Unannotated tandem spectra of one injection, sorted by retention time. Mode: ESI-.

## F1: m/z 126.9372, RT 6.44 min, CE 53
++++, over 70%:
82.947; 91.973
+++, 30 to 70%:
55.701; 91.978; 103.342

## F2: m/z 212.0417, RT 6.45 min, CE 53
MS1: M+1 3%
++++, over 70%:
52.738; 52.741; 86.228; 94.285; 116.322; 122.009; 136.687

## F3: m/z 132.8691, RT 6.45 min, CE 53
++++, over 70%:
132.869
+++, 30 to 70%:
115.005
++, 10 to 30%:
71.014; 86.035; 90.927; 91.975

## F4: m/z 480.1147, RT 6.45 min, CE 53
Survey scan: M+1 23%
++++, over 70%:
61.988
+++, 30 to 70%:
91.976; 364.742; 421.720

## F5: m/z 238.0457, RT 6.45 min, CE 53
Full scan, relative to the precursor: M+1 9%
++++, over 70%:
62.444; 72.650; 80.287; 91.972; 122.170; 132.455

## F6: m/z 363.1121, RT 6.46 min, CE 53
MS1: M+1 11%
++++, over 70%:
79.958; 80.966; 122.039; 363.112
+++, 30 to 70%:
91.972; 91.977; 117.154

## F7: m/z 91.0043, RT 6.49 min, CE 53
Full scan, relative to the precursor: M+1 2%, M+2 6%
++++, over 70%:
53.880; 56.278; 59.734; 66.780; 82.118

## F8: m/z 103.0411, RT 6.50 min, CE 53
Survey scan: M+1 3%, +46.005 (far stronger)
++++, over 70%:
59.014
+++, 30 to 70%:
57.034; 73.030; 103.041

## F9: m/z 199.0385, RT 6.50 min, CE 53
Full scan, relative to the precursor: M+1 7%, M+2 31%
++++, over 70%:
51.113; 84.608; 120.866; 125.276; 155.072; 163.281

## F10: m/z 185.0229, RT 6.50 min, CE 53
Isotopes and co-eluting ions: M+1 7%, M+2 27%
++++, over 70%:
65.037; 68.169; 138.003; 164.096
+++, 30 to 70%:
51.872; 53.211

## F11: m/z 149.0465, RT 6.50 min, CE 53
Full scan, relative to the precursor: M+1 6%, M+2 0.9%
++++, over 70%:
59.014; 60.017
+++, 30 to 70%:
52.946; 76.040; 79.987; 80.102; 86.957; 91.974; 106.006

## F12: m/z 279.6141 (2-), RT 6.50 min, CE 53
++++, over 70%:
96.961
+++, 30 to 70%:
79.958; 279.614
++, 10 to 30%:
55.510; 67.433; 91.974; 102.162; 102.412; 143.291; 331.957; 333.213; 346.135; 462.270

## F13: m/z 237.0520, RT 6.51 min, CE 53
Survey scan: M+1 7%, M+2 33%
++++, over 70%:
65.365; 72.491; 98.075; 150.185; 153.796; 169.807
+++, 30 to 70%:
55.464

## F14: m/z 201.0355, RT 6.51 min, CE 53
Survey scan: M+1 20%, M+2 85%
++++, over 70%:
52.020; 60.687; 63.580; 70.676; 91.561; 101.463; 122.253; 157.579

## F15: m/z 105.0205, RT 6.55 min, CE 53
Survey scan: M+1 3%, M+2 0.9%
++++, over 70%:
105.021
+++, 30 to 70%:
72.993; 75.009
++, 10 to 30%:
59.014
+, up to 10%:
53.992

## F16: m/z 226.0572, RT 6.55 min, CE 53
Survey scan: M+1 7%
++++, over 70%:
61.988
+++, 30 to 70%:
91.974
++, 10 to 30%:
61.982; 169.030

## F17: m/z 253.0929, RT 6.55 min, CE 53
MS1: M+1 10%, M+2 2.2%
++++, over 70%:
91.974; 228.157
+++, 30 to 70%:
57.040; 60.023

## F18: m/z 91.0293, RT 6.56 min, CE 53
++++, over 70%:
91.030
++, 10 to 30%:
52.906; 54.424; 56.498; 57.308; 61.401

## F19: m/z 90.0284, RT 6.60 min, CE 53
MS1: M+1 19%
++++, over 70%:
90.029
+, up to 10%:
57.437; 58.535; 74.548

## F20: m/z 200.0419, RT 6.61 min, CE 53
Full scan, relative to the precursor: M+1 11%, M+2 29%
++++, over 70%:
91.974
+++, 30 to 70%:
51.468; 56.473; 91.715; 91.721

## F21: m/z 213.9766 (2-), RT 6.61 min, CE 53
++++, over 70%:
79.958
+++, 30 to 70%:
117.036; 134.021; 173.999
++, 10 to 30%:
63.024; 65.003; 91.977; 107.015; 268.038
+, up to 10%:
83.014; 116.809; 134.076; 181.394; 279.236

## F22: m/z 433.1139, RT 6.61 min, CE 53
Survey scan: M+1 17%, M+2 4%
++++, over 70%:
433.114
++, 10 to 30%:
59.014; 71.014; 80.027; 85.030; 91.976; 93.036; 108.023; 109.031; 113.026; 223.169; 257.083
+, up to 10%:
95.015; 317.299

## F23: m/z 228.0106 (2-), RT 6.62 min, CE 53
++++, over 70%:
79.958
++, 10 to 30%:
281.082; 296.106
+, up to 10%:
50.869; 57.591; 80.452; 95.708; 107.364; 189.010; 408.405; 445.429

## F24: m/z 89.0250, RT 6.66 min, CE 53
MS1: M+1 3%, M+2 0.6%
++++, over 70%:
89.025
+, up to 10%:
71.014; 87.009

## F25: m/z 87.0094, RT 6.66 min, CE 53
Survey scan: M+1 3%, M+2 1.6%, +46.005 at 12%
++++, over 70%:
87.009
++, 10 to 30%:
59.014; 82.077

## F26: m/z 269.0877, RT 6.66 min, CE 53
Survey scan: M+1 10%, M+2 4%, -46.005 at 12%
++++, over 70%:
53.767; 56.109; 139.174; 145.745; 151.959; 262.777

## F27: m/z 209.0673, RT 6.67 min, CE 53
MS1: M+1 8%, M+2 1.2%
++++, over 70%:
51.837; 62.311; 63.609; 91.975

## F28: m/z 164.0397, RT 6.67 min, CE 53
++++, over 70%:
79.958
+++, 30 to 70%:
80.966; 106.030; 164.040
++, 10 to 30%:
66.010
+, up to 10%:
66.993; 91.974; 145.820

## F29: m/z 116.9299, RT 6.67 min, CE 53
++++, over 70%:
99.927; 116.930
++, 10 to 30%:
73.030
+, up to 10%:
53.698; 58.749; 60.230

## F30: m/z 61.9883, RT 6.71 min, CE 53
++++, over 70%:
61.988

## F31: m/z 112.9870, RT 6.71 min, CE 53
++++, over 70%:
68.996
+, up to 10%:
54.952; 82.005; 94.093

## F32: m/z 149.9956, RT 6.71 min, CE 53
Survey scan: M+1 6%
++++, over 70%:
149.996
+++, 30 to 70%:
61.252; 79.197; 83.831; 86.052

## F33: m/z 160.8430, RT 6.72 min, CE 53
++++, over 70%:
160.843
+++, 30 to 70%:
110.499
++, 10 to 30%:
56.590; 70.374; 78.737; 83.921; 109.015; 155.494

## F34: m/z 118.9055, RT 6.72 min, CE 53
++++, over 70%:
72.993
+++, 30 to 70%:
75.009; 95.043

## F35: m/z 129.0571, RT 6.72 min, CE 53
++++, over 70%:
84.944
+++, 30 to 70%:
58.463; 61.484; 64.355; 84.517; 85.030; 91.281

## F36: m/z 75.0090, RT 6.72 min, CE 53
++++, over 70%:
75.009
++, 10 to 30%:
63.744; 73.392

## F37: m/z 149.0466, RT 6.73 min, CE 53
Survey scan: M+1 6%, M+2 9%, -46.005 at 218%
++++, over 70%:
149.047
+++, 30 to 70%:
59.014; 75.009; 91.975; 95.991; 100.071; 119.929

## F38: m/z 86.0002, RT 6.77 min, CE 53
++++, over 70%:
86.000
++, 10 to 30%:
51.495; 54.373; 56.609; 58.492; 71.510; 77.494

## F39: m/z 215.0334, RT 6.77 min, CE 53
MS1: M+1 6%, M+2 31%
++++, over 70%:
65.038; 74.033; 75.987; 203.213

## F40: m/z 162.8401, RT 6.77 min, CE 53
++++, over 70%:
162.840
+++, 30 to 70%:
57.232; 67.164; 67.804; 92.429; 106.181
++, 10 to 30%:
51.691

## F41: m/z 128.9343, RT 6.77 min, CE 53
++++, over 70%:
83.006; 86.030; 91.976; 102.878

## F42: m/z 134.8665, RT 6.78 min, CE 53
++++, over 70%:
134.867
++, 10 to 30%:
91.977; 99.927
+, up to 10%:
68.956

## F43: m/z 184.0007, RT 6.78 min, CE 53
++++, over 70%:
91.973; 97.990
+++, 30 to 70%:
52.215; 52.423; 53.263; 54.646; 68.309; 69.209; 87.239; 99.493; 111.578; 147.308; 151.347

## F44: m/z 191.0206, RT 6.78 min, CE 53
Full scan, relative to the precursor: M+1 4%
++++, over 70%:
85.744; 134.218; 156.279
+++, 30 to 70%:
56.086; 60.125; 82.281; 83.737

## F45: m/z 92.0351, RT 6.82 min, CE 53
++++, over 70%:
92.035
+, up to 10%:
50.117; 51.361; 55.752; 71.117

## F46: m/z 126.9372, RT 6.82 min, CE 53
++++, over 70%:
82.947
+++, 30 to 70%:
91.974
++, 10 to 30%:
55.322; 60.683; 61.730; 63.930; 65.367; 79.781; 95.641; 118.629

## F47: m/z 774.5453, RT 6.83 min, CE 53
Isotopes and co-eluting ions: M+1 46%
++++, over 70%:
78.959
+++, 30 to 70%:
774.550
++, 10 to 30%:
66.029; 91.974; 332.272; 406.834; 575.479
+, up to 10%:
102.861

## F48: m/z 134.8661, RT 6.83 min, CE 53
++++, over 70%:
134.867
++, 10 to 30%:
66.082; 89.025; 90.970; 91.973; 97.082; 99.927

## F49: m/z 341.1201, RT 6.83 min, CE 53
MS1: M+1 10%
++++, over 70%:
61.988; 91.974
++, 10 to 30%:
278.974; 318.871

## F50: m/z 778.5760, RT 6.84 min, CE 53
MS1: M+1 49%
++++, over 70%:
78.959
+++, 30 to 70%:
91.975; 778.571
++, 10 to 30%:
129.837; 173.902; 329.974; 726.658; 763.754

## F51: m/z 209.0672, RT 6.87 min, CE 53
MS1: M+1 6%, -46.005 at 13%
++++, over 70%:
86.101; 109.039; 118.038; 168.837; 169.069

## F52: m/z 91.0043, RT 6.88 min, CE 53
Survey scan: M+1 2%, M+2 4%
++++, over 70%:
52.965; 69.167; 69.457; 74.138

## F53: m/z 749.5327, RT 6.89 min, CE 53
++++, over 70%:
78.959
+++, 30 to 70%:
749.528
++, 10 to 30%:
84.883; 231.080; 259.247; 309.765; 340.351

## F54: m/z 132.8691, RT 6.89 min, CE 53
++++, over 70%:
132.869
++, 10 to 30%:
71.014; 76.923; 115.005
+, up to 10%:
63.006; 67.918

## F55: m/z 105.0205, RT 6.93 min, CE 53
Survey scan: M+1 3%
++++, over 70%:
105.020
+++, 30 to 70%:
72.993
++, 10 to 30%:
59.014; 75.009
+, up to 10%:
52.963

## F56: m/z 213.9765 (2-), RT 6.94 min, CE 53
++++, over 70%:
79.958
++, 10 to 30%:
91.972; 173.998; 268.038
+, up to 10%:
91.978; 132.023; 145.976; 157.649; 167.052; 174.499; 211.041; 269.043; 275.570; 281.144

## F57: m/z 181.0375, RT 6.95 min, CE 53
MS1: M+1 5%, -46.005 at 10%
++++, over 70%:
112.600; 181.037
+++, 30 to 70%:
52.038; 52.562; 55.414; 69.244; 82.784; 90.488; 93.835; 104.007; 113.457; 142.316

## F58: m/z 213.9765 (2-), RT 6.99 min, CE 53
++++, over 70%:
79.958
+++, 30 to 70%:
268.038
++, 10 to 30%:
173.998
+, up to 10%:
132.023; 134.021; 167.051; 183.046; 195.046; 211.041; 213.977; 224.048; 239.035; 267.031; 319.644

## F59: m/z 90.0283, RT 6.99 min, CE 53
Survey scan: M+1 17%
++++, over 70%:
90.029
+, up to 10%:
54.226; 60.161; 68.463; 77.900; 84.500

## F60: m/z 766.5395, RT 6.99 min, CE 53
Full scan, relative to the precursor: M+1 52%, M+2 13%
++++, over 70%:
78.959; 91.974; 766.539
++, 10 to 30%:
189.238; 283.262; 419.958; 679.718; 719.264

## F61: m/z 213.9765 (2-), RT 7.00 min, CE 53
++++, over 70%:
79.958
+++, 30 to 70%:
81.954; 91.977
++, 10 to 30%:
59.509; 91.971; 95.812; 268.038; 338.707
+, up to 10%:
142.286; 175.000

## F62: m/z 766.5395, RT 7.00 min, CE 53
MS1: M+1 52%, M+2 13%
++++, over 70%:
78.959
+++, 30 to 70%:
265.783; 347.248; 359.966; 478.587

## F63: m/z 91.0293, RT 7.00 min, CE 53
++++, over 70%:
91.030
++, 10 to 30%:
50.235; 61.533; 65.243; 71.870

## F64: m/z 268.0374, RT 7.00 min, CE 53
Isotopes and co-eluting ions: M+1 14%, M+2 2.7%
++++, over 70%:
268.038
+++, 30 to 70%:
239.036
++, 10 to 30%:
132.023; 167.052; 211.041; 231.898

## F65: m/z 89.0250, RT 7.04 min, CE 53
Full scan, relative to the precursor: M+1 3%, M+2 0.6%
++++, over 70%:
89.025
+, up to 10%:
71.014; 87.009

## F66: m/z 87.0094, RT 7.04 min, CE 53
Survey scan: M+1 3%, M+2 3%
++++, over 70%:
87.009
+++, 30 to 70%:
74.712
++, 10 to 30%:
54.904; 78.774

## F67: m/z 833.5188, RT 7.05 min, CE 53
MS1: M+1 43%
++++, over 70%:
78.959
+++, 30 to 70%:
833.522
++, 10 to 30%:
255.233
+, up to 10%:
91.976; 96.971; 152.997; 223.002; 241.012; 279.233; 408.399; 410.827; 478.380; 647.345; 815.446

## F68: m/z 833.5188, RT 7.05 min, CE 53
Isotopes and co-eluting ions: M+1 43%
++++, over 70%:
78.959
++, 10 to 30%:
255.233
+, up to 10%:
85.072; 91.971; 91.977; 96.971; 133.000; 152.997; 186.047; 241.013; 256.236; 279.233; 280.235

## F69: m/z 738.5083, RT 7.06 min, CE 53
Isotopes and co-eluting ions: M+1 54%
++++, over 70%:
78.959; 91.975; 738.509
++, 10 to 30%:
175.894; 257.986; 516.178; 628.700; 683.900

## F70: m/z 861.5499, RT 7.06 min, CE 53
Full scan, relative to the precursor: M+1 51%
++++, over 70%:
78.959
++, 10 to 30%:
91.974; 96.971; 283.264
+, up to 10%:
122.021; 152.134; 152.997; 241.013; 279.233; 280.237; 284.267

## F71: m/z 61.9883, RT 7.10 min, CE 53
++++, over 70%:
61.988

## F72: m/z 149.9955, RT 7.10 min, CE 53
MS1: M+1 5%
++++, over 70%:
81.364; 124.974; 130.041; 149.995
+++, 30 to 70%:
52.132; 56.257; 56.434; 87.493; 90.328

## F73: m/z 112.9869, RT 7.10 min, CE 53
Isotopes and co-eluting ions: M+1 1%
++++, over 70%:
68.996
+++, 30 to 70%:
91.976
+, up to 10%:
59.823; 64.842; 68.342

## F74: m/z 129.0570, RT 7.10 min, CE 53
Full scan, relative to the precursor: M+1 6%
++++, over 70%:
91.972; 91.978
+++, 30 to 70%:
59.654; 83.152; 87.155; 89.115; 90.766; 96.595; 119.558

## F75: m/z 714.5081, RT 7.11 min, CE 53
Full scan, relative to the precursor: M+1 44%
++++, over 70%:
78.959; 714.506
+++, 30 to 70%:
91.976; 279.233
++, 10 to 30%:
104.122; 255.233

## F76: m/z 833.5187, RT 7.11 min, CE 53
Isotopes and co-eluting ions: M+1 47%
++++, over 70%:
78.959
++, 10 to 30%:
255.233
+, up to 10%:
85.915; 91.972; 91.978; 96.971; 152.997; 185.072; 241.012; 281.247; 488.520; 581.440

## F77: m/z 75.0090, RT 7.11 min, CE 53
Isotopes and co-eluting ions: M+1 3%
++++, over 70%:
75.009
++, 10 to 30%:
56.478; 68.286

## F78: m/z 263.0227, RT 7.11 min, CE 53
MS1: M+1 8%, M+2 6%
++++, over 70%:
121.031
+++, 30 to 70%:
150.034
++, 10 to 30%:
79.958; 93.035; 165.057; 263.023
+, up to 10%:
91.975; 104.867; 121.954; 146.046

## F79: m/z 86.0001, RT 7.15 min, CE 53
++++, over 70%:
86.000
++, 10 to 30%:
86.455

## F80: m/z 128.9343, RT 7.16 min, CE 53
++++, over 70%:
57.216; 57.541; 61.297; 70.780; 84.944; 88.736; 95.634; 121.796
+++, 30 to 70%:
54.444; 62.592

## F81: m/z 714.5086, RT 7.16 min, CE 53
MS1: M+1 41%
++++, over 70%:
78.960
+++, 30 to 70%:
173.000; 346.256; 485.048; 657.910
++, 10 to 30%:
70.060; 226.936; 229.266; 409.670; 417.306; 544.535

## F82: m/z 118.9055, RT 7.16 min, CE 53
++++, over 70%:
72.993; 75.009; 91.974

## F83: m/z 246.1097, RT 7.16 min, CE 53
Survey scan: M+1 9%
++++, over 70%:
203.105
+++, 30 to 70%:
69.923; 91.971; 91.977
++, 10 to 30%:
53.014; 218.845

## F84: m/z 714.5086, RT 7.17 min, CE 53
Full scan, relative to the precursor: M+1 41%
++++, over 70%:
78.960
+++, 30 to 70%:
91.974; 127.840; 220.762; 280.260; 281.248; 660.123

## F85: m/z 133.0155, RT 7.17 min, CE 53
++++, over 70%:
115.005
+++, 30 to 70%:
71.014; 133.016
++, 10 to 30%:
50.899

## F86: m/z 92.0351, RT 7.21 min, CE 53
++++, over 70%:
92.035
++, 10 to 30%:
55.053; 67.076

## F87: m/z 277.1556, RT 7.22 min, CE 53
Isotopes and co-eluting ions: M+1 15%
++++, over 70%:
277.157
+++, 30 to 70%:
91.976
++, 10 to 30%:
89.009; 130.088; 227.117; 229.869

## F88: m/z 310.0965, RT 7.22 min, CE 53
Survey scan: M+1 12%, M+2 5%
++++, over 70%:
190.056
+++, 30 to 70%:
54.049; 96.955; 110.063

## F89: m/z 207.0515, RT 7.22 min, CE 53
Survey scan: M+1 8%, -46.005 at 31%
++++, over 70%:
87.009
+++, 30 to 70%:
51.373; 54.739; 57.682; 58.737; 63.190; 67.695; 71.014; 84.293

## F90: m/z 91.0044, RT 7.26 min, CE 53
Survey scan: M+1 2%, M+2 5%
++++, over 70%:
51.797; 54.413; 57.310

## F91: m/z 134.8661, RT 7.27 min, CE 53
++++, over 70%:
134.867
++, 10 to 30%:
75.389
+, up to 10%:
52.856; 72.617

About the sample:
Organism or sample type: Rattus norvegicus
Acquired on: Thermo Q Exactive Orbitrap
Time: 3 weeks treatment
Treatment: vehicle (saline)
Material: serum
Health: control (group housed)
Sample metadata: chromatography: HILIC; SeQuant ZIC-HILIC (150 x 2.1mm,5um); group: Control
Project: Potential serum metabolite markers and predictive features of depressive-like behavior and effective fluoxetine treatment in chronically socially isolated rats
